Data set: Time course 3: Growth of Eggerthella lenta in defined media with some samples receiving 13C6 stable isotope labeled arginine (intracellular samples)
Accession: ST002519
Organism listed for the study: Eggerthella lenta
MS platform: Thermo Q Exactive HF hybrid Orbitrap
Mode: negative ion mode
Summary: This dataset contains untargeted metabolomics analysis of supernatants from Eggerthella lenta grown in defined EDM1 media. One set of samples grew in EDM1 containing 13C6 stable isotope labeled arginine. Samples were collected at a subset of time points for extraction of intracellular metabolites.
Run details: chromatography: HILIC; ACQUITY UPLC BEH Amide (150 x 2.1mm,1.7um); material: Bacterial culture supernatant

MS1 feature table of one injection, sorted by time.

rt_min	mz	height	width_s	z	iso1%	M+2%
8.20	187.9888	2.8e4	12	-	-	-
8.21	68.9958	1.2e5	19	-	-	-
8.21	148.0438	1.1e5	62	-	-	-
8.21	405.0216	1.1e5	7	-	-	-
8.21	138.9705	9.6e4	3	-	-	-
8.21	263.0168	9.3e4	3	-	-	-
8.21	309.0585	7.3e4	3	-	-	-
8.21	238.0099	5.9e4	9	-	-	-
8.21	78.9591	4.6e4	5	-	-	-
8.21	104.9996	3.9e4	6	-	-	-
8.21	116.9049	3.8e4	7	-	-	-
8.21	175.0183	3.7e4	7	-	-	-
8.21	163.0613	3.5e4	6	-	-	-
8.21	480.0756	3.4e4	6	-	-	-
8.21	161.0456	3.3e4	6	-	-	-
8.21	335.0391	2.9e4	8	-	-	-
8.21	241.0209	2.5e4	5	-	-	-
8.22	304.9845	1.5e5	6	1	24	-
8.22	88.0041	3.2e4	7	-	-	-
8.23	203.9367	8.2e4	10	-	-	-
8.23	190.8885	3.3e4	9	-	-	-
8.23	188.8878	2.7e4	6	-	-	-
8.23	292.0164	2.7e4	7	-	-	-
8.23	326.9666	2.5e4	9	-	-	-
8.23	174.0883	2.1e4	4	-	-	-
8.24	129.9363	1.7e5	10	-	-	-
8.24	185.9474	1.3e5	10	-	-	-
8.24	186.9340	1.2e5	13	-	-	-
8.24	238.0681	1.1e5	8	-	-	-
8.24	157.9313	8.7e4	13	-	-	-
8.24	145.0619	8.1e4	3	-	-	-
8.24	180.0666	7.0e4	3	-	-	-
8.24	359.0430	6.4e4	8	-	-	-
8.24	189.9403	6.3e4	13	-	-	-
8.24	142.9440	6.2e4	12	-	-	-
8.24	207.9470	5.7e4	10	-	-	-
8.24	118.9268	5.7e4	31	-	-	-
8.24	171.9319	5.6e4	21	-	-	-
8.24	291.9362	5.5e4	7	-	-	-
8.24	249.9422	5.4e4	13	-	-	-
8.24	143.9520	5.0e4	13	-	-	-
8.24	80.9748	3.8e4	7	-	-	-
8.24	182.0571	3.3e4	3	-	-	-
8.24	431.0609	3.2e4	7	-	-	-
8.24	272.9949	2.7e4	5	-	-	-
8.24	117.0751	2.6e4	9	-	-	-
8.24	394.9929	2.2e4	3	-	-	-
8.24	212.0198	1.8e4	6	-	-	-
8.24	165.0192	1.6e4	7	-	-	-
8.24	305.9975	1.5e4	5	-	-	-
8.25	243.9239	3.0e4	8	-	-	-
8.25	249.9225	2.0e4	19	-	-	-
8.25	243.9973	1.8e4	6	-	-	-
8.27	199.9419	2.3e4	6	-	-	-
8.27	358.0086	1.7e4	4	-	-	-
8.27	258.0807	1.5e4	17	-	-	-
8.27	325.9568	1.4e4	3	-	-	-
8.28	246.0597	3.6e4	6	-	-	-
8.28	187.8889	2.5e4	9	-	-	-
8.28	144.9553	2.5e4	13	-	-	-
8.28	184.0074	2.3e4	6	-	-	-
8.29	257.9951	5.3e4	12	-	-	-
8.29	100.9261	3.8e4	31	-	-	-
8.29	263.9816	3.6e4	9	-	-	-
8.29	274.9979	3.1e4	9	-	-	-
8.29	229.9523	1.8e4	7	-	-	-
8.30	231.9209	6.3e4	8	-	-	-
8.30	140.9861	3.7e4	54	-	-	-
8.30	267.9529	2.7e4	9	-	-	-
8.30	112.0404	2.7e4	8	-	-	-
8.30	216.0990	2.5e4	3	-	-	-
8.30	285.9635	2.4e4	11	-	-	-
8.30	144.8905	2.0e4	14	-	-	-
8.30	331.9689	1.9e4	13	-	-	-
8.30	90.9997	1.9e4	6	-	-	-
8.30	115.9153	1.7e4	6	-	-	-
8.31	89.0245	2.0e5	44	1	4	-
8.31	133.0667	3.1e4	31	-	-	-
8.31	334.0239	3.1e4	3	-	-	-
8.31	292.0005	2.9e4	3	-	-	-
8.31	245.9475	2.7e4	8	-	-	-
8.31	231.0922	2.6e4	9	-	-	-
8.31	231.9494	2.2e4	7	-	-	-
8.31	117.0558	1.7e4	6	-	-	-
8.33	231.9972	9.8e4	18	-	-	-
8.33	299.9192	7.1e4	19	-	-	-
8.33	260.9583	7.0e4	4	-	-	-
8.33	215.1150	6.8e4	4	-	-	-
8.33	219.9552	6.6e4	4	-	-	-
8.33	231.9182	6.3e4	14	-	-	-
8.33	314.1336	5.3e4	4	-	-	-
8.33	131.0826	5.0e4	4	-	-	-
8.33	156.9472	4.8e4	4	-	-	-
8.33	273.0186	4.7e4	4	-	-	-
8.33	296.9616	2.2e4	6	-	-	-
8.33	187.9342	2.0e4	6	-	-	-
8.33	173.9498	1.8e4	4	-	-	-
8.33	212.1317	1.8e4	15	-	-	-
8.33	270.9430	1.7e4	7	-	-	-
8.33	204.9446	1.5e4	11	-	-	-
8.33	114.0197	1.4e4	12	-	-	-
8.33	193.0701	1.4e4	28	-	-	-
8.34	258.0708	1.1e5	3	-	-	-
8.34	241.0807	9.7e4	4	-	-	-
8.34	189.9970	6.5e4	15	1	15	-
8.34	171.9470	4.2e4	19	-	-	-
8.34	221.9029	3.7e4	19	-	-	-
8.34	309.0685	2.5e4	3	-	-	-
8.34	231.0518	2.4e4	3	-	-	-
8.34	196.9034	1.6e4	6	-	-	-
8.34	234.8723	1.5e4	17	-	-	-
8.34	274.8911	1.5e4	15	-	-	-
8.34	312.9562	1.5e4	11	-	-	-
8.35	245.1144	1.7e5	3	-	-	-
8.35	273.8912	5.7e4	15	-	-	-
8.35	118.9242	5.6e4	19	-	-	-
8.35	115.8971	4.0e4	14	-	-	-
8.35	267.0966	2.1e4	3	-	-	-
8.35	97.9314	1.9e4	18	-	-	-
8.35	212.0164	1.4e4	10	-	-	-
8.36	316.9094	3.8e4	14	-	-	-
8.36	134.8650	3.2e4	9	-	-	-
8.36	404.1051	2.6e4	4	-	-	-
8.36	387.1148	2.0e4	4	-	-	-
8.38	146.9277	1.8e4	19	-	-	-
8.38	257.8566	1.7e4	14	-	-	-
8.39	156.0125	1.9e4	18	-	-	-
8.40	115.9159	1.9e4	8	-	-	-
8.41	248.9220	1.7e5	20	-	-	-
8.41	346.9992	1.2e5	4	-	-	-
8.41	414.9867	3.6e4	4	-	-	-
8.41	424.9427	3.5e4	4	-	-	-
8.41	230.9669	3.2e4	31	-	-	-
8.41	155.8657	2.3e4	9	-	-	-
8.41	91.0004	2.0e4	17	-	-	-
8.41	240.8710	1.9e4	17	-	-	-
8.41	192.9114	1.6e4	14	-	-	-
8.41	144.9433	1.6e4	17	-	-	-
8.42	177.9032	1.0e5	15	-	-	-
8.42	136.8916	8.9e4	17	-	-	-
8.42	215.8768	7.7e4	11	-	-	-
8.42	223.9087	6.9e4	14	-	-	-
8.42	153.8686	3.7e4	8	-	-	-
8.42	224.9086	1.8e4	12	-	-	-
8.42	216.8770	1.6e4	12	-	-	-
8.42	137.8919	1.6e4	12	-	-	-
8.42	121.9046	1.5e4	15	-	-	-
8.42	204.9321	1.4e4	18	-	-	-
8.44	213.8799	2.1e5	11	-	-	-
8.44	132.8679	6.9e4	17	-	-	-
8.44	160.9355	6.7e4	18	-	-	-
8.44	255.8223	6.6e4	7	-	-	-
8.44	258.9161	4.2e4	10	-	-	-
8.44	192.9288	4.1e4	14	-	-	-
8.44	135.8948	3.7e4	16	-	-	-
8.44	315.8336	3.2e4	8	-	-	-
8.44	199.8512	2.9e4	12	-	-	-
8.44	180.9730	2.7e4	13	-	-	-
8.44	248.9605	2.6e4	10	-	-	-
8.44	317.8305	2.5e4	7	-	-	-
8.44	219.8456	2.5e4	8	-	-	-
8.44	184.9159	2.3e4	17	-	-	-
8.44	170.8710	2.1e4	6	-	-	-
8.44	207.9313	2.0e4	20	-	-	-
8.44	146.9982	1.8e4	15	-	-	-
8.44	113.0075	1.7e4	15	-	-	-
8.44	353.9511	1.4e4	13	-	-	-
8.44	164.8362	1.4e4	12	-	-	-
8.45	129.9758	1.1e5	10	-	-	-
8.45	201.9062	4.5e4	17	-	-	-
8.45	187.8611	3.4e4	8	-	-	-
8.45	180.8996	3.2e4	9	-	-	-
8.45	161.9137	3.1e4	14	-	-	-
8.45	229.9011	3.0e4	9	-	-	-
8.45	215.8688	2.9e4	8	-	-	-
8.45	326.9035	2.6e4	9	-	-	-
8.45	207.9186	2.1e4	12	-	-	-
8.45	168.8363	1.8e4	5	-	-	-
8.45	178.9033	1.6e4	13	-	-	-
8.45	211.8855	1.4e4	12	-	-	-
8.46	192.9001	3.3e4	11	-	-	-
8.46	170.8333	2.1e4	6	-	-	-
8.46	259.8164	1.8e4	7	-	-	-
8.46	132.9002	1.5e4	17	-	-	-
8.46	164.8975	1.5e4	12	-	-	-
8.46	394.8910	1.4e4	7	-	-	-
8.47	119.9470	7.0e4	15	-	-	-
8.47	257.8194	5.0e4	7	-	-	-
8.47	160.8420	4.4e4	9	-	-	-
8.47	197.9632	4.4e4	16	-	-	-
8.47	214.8799	4.0e4	9	-	-	-
8.47	162.8391	3.5e4	9	-	-	-
8.47	265.8511	3.5e4	9	-	-	-
8.47	164.9570	3.1e4	15	-	-	-
8.47	335.8914	2.4e4	9	-	-	-
8.47	267.8482	2.3e4	8	-	-	-
8.47	121.9440	2.3e4	14	-	-	-
8.47	136.8631	2.2e4	7	-	-	-
8.47	225.8975	2.2e4	15	-	-	-
8.47	285.9089	2.1e4	13	-	-	-
8.47	189.8581	2.1e4	8	-	-	-
8.47	188.9333	2.0e4	25	-	-	-
8.47	325.8626	2.0e4	10	-	-	-
8.47	137.0356	1.9e4	25	-	-	-
8.47	148.9702	1.6e4	14	-	-	-
8.47	221.8426	1.6e4	7	-	-	-
8.47	104.9539	1.4e4	10	-	-	-
8.49	146.9386	1.8e5	30	-	-	-
8.49	163.8974	1.2e5	14	-	-	-
8.49	134.8652	4.8e4	7	-	-	-
8.49	102.9569	4.1e4	11	-	-	-
8.49	232.0262	3.6e4	4	-	-	-
8.49	174.9561	2.4e4	30	-	-	-
8.49	196.8949	2.2e4	11	-	-	-
8.49	217.8657	2.0e4	10	-	-	-
8.49	294.8312	1.9e4	10	-	-	-
8.49	90.9336	1.8e4	18	-	-	-
8.49	275.8798	1.8e4	10	-	-	-
8.49	229.8744	1.7e4	12	-	-	-
8.49	194.9244	1.7e4	17	-	-	-
8.49	128.0084	1.6e4	21	-	-	-
8.49	239.9033	1.5e4	12	-	-	-
8.49	249.0165	1.4e4	4	-	-	-
8.49	194.8976	1.4e4	9	-	-	-
8.49	196.8773	1.4e4	7	-	-	-
8.50	90.9879	5.3e4	7	-	-	-
8.50	165.8945	4.4e4	13	-	-	-
8.50	115.8982	4.2e4	7	-	-	-
8.50	119.9075	3.6e4	19	-	-	-
8.50	100.9150	2.4e4	20	-	-	-
8.50	115.9265	2.1e4	5	-	-	-
8.50	171.9106	1.9e4	17	-	-	-
8.50	144.8918	1.8e4	9	-	-	-
8.50	123.0088	1.4e4	17	-	-	-
8.51	231.8674	6.3e4	4	-	-	-
8.51	281.0368	4.9e4	4	-	-	-
8.51	279.1061	4.4e4	4	-	-	-
8.51	284.0978	3.5e4	4	-	-	-
8.51	147.9270	2.1e4	19	-	-	-
8.51	358.9798	1.7e4	3	-	-	-
8.51	187.8947	1.5e4	15	-	-	-
8.52	331.9957	2.0e5	4	1	14	-
8.52	127.0513	1.8e5	5	-	-	-
8.52	173.1044	1.6e5	4	-	-	-
8.52	244.9870	1.0e5	4	-	-	-
8.52	227.9845	1.0e5	4	-	-	-
8.52	291.1311	7.3e4	3	-	-	-
8.52	200.9973	6.7e4	4	-	-	-
8.52	391.0561	6.5e4	3	-	-	-
8.52	231.9995	6.1e4	14	-	-	-
8.52	381.1007	6.0e4	4	-	-	-
8.52	146.0590	4.7e4	4	-	-	-
8.52	284.9798	4.4e4	4	-	-	-
8.52	384.1615	4.1e4	3	-	-	-
8.52	182.9866	3.8e4	4	-	-	-
8.52	286.1022	3.6e4	3	-	-	-
8.52	290.9923	3.6e4	4	-	-	-
8.52	316.0007	3.4e4	3	-	-	-
8.52	229.0234	3.1e4	4	-	-	-
8.52	217.9524	2.5e4	4	-	-	-
8.52	125.0356	2.5e4	4	-	-	-
8.52	130.9365	1.7e4	4	-	-	-
8.52	158.9391	1.6e4	10	-	-	-
8.52	246.9871	1.4e4	3	-	-	-
8.54	203.0206	6.7e4	4	-	-	-
8.54	285.9900	6.3e4	4	-	-	-
8.54	91.0202	4.8e4	10	-	-	-
8.54	381.0272	3.8e4	3	-	-	-
8.54	265.0208	3.8e4	4	-	-	-
8.54	208.0575	3.7e4	4	-	-	-
8.54	243.0388	3.3e4	4	-	-	-
8.54	263.9612	2.0e4	3	-	-	-
8.54	159.9392	2.0e4	15	-	-	-
8.54	298.0272	1.5e4	4	-	-	-
8.55	205.0177	2.2e4	4	-	-	-
8.55	187.9897	1.7e4	13	-	-	-
8.55	349.0237	1.4e4	4	-	-	-
8.56	130.0509	1.6e5	13	-	-	-
8.56	74.0247	1.2e5	2	-	-	-
8.56	231.9962	7.4e4	3	-	-	-
8.56	231.8646	6.6e4	3	-	-	-
8.56	390.8706	5.5e4	15	-	-	-
8.56	157.9312	5.0e4	13	-	-	-
8.56	249.9423	4.2e4	7	-	-	-
8.56	145.0924	4.1e4	5	-	-	-
8.56	189.9403	4.1e4	12	-	-	-
8.56	96.9602	3.2e4	21	-	-	-
8.57	272.0867	2.2e5	3	-	-	-
8.57	86.0248	1.6e5	3	-	-	-
8.57	339.0329	5.9e4	5	-	-	-
8.57	91.0194	5.8e4	4	-	-	-
8.57	350.0296	4.0e4	3	-	-	-
8.57	340.0740	3.7e4	4	-	-	-
8.57	116.0254	2.8e4	30	-	-	-
8.57	144.0302	2.8e4	7	-	-	-
8.57	80.9474	2.7e4	3	-	-	-
8.57	141.0306	2.5e4	19	-	-	-
8.57	191.9973	2.5e4	4	-	-	-
8.57	188.9456	2.1e4	14	-	-	-
8.57	118.9327	2.1e4	10	-	-	-
8.57	98.9544	1.4e4	15	-	-	-
8.58	262.9977	1.2e5	6	-	-	-
8.58	214.0711	6.7e4	59	1	22	-
8.58	188.1042	5.2e4	3	-	-	-
8.58	408.0590	4.6e4	3	-	-	-
8.58	323.0016	3.9e4	3	-	-	-
8.58	331.0607	3.1e4	5	-	-	-
8.58	212.9894	2.0e4	5	-	-	-
8.58	170.9631	1.8e4	4	-	-	-
8.58	228.9004	1.4e4	7	-	-	-
8.59	159.9707	2.0e5	5	-	-	-
8.59	341.9995	1.6e5	3	-	-	-
8.59	211.9895	1.5e5	5	-	-	-
8.59	141.9601	1.3e5	5	-	-	-
8.59	368.0400	1.1e5	5	-	-	-
8.59	146.0459	9.9e4	4	-	-	-
8.59	222.0443	9.3e4	5	-	-	-
8.59	97.0407	8.3e4	4	-	-	-
8.59	436.0275	7.0e4	5	-	-	-
8.59	304.0005	5.9e4	4	-	-	-
8.59	104.3349	5.7e4	3	-	-	-
8.59	103.7370	5.6e4	4	-	-	-
8.59	190.0357	5.2e4	3	-	-	-
8.59	73.0295	4.1e4	8	-	-	-
8.59	409.0434	3.5e4	3	-	-	-
8.59	312.9988	3.4e4	5	-	-	-
8.59	358.0845	3.0e4	3	-	-	-
8.59	466.0646	2.9e4	3	-	-	-
8.59	116.9525	2.9e4	9	-	-	-
8.59	163.0248	2.6e4	6	-	-	-
8.59	114.9492	2.6e4	5	-	-	-
8.59	232.0570	2.4e4	5	-	-	-
8.59	85.9994	2.2e4	4	-	-	-
8.59	359.9672	2.1e4	5	-	-	-
8.59	278.0005	1.9e4	6	-	-	-
8.59	165.0192	1.8e4	6	-	-	-
8.59	126.0196	1.8e4	9	-	-	-
8.59	504.0148	1.6e4	5	-	-	-
8.60	350.0061	1.8e5	5	1	16	-
8.60	299.0474	1.6e5	6	-	-	-
8.60	367.0326	1.6e5	4	-	-	-
8.60	149.0455	1.6e5	6	-	-	-
8.60	247.0339	1.3e5	5	-	-	-
8.60	216.0673	9.1e4	4	-	-	-
8.60	132.0666	9.0e4	7	-	-	-
8.60	297.9662	6.8e4	5	-	-	-
8.60	370.0405	4.6e4	4	-	-	-
8.60	187.9966	4.4e4	8	-	-	-
8.60	202.0123	4.4e4	5	-	-	-
8.60	302.0430	4.3e4	5	-	-	-
8.60	112.0404	2.7e4	9	-	-	-
8.60	411.9826	2.7e4	4	-	-	-
8.60	494.0581	2.7e4	4	-	-	-
8.60	330.9850	2.6e4	6	-	-	-
8.60	264.9976	2.5e4	5	-	-	-
8.60	103.0038	2.2e4	8	-	-	-
8.60	86.0007	1.9e4	3	-	-	-
8.60	201.9657	1.7e4	5	-	-	-
8.60	158.0459	1.6e4	10	-	-	-
8.60	174.0408	1.5e4	11	-	-	-
8.61	245.9633	1.3e5	5	1	22	-
8.61	179.0561	8.4e4	7	-	-	-
8.61	240.0103	7.3e4	9	-	-	-
8.61	376.9904	6.6e4	8	-	-	-
8.61	198.0773	3.6e4	4	-	-	-
8.61	389.0144	3.3e4	5	-	-	-
8.61	312.9510	3.2e4	8	-	-	-
8.61	246.9616	3.0e4	5	-	-	-
8.61	307.9970	3.0e4	9	-	-	-
8.61	307.0075	2.9e4	5	-	-	-
8.61	165.0557	2.7e4	29	-	-	-
8.61	177.0405	2.5e4	5	-	-	-
8.61	271.9957	2.3e4	3	-	-	-
8.61	63.9926	2.0e4	12	-	-	-
8.61	184.9635	2.0e4	8	-	-	-
8.61	315.0215	1.7e4	6	-	-	-
8.62	117.9287	2.1e5	12	-	-	-
8.62	161.9939	1.3e5	8	-	-	-
8.62	290.9690	1.2e5	5	-	-	-
8.62	298.9741	1.0e5	7	-	-	-
8.62	223.9942	7.6e4	8	-	-	-
8.62	231.8671	6.6e4	7	-	-	-
8.62	259.9954	6.3e4	7	-	-	-
8.62	242.9690	6.3e4	5	-	-	-
8.62	193.9313	5.7e4	9	-	-	-
8.62	274.9741	5.0e4	4	-	-	-
8.62	203.9368	4.4e4	13	-	-	-
8.62	323.0379	4.3e4	5	-	-	-
8.62	163.9910	4.1e4	8	-	-	-
8.62	231.9455	4.0e4	15	-	-	-
8.62	345.0273	3.8e4	6	-	-	-
8.62	300.9716	2.9e4	6	-	-	-
8.62	291.9818	2.7e4	8	-	-	-
8.62	277.9206	2.6e4	6	-	-	-
8.62	299.9632	2.5e4	5	-	-	-
8.62	230.0396	1.8e4	6	-	-	-
8.62	100.9155	1.7e4	6	-	-	-
8.62	61.2416	1.4e4	4	-	-	-
8.64	196.9761	1.3e5	4	-	-	-
8.64	231.9933	5.4e4	6	-	-	-
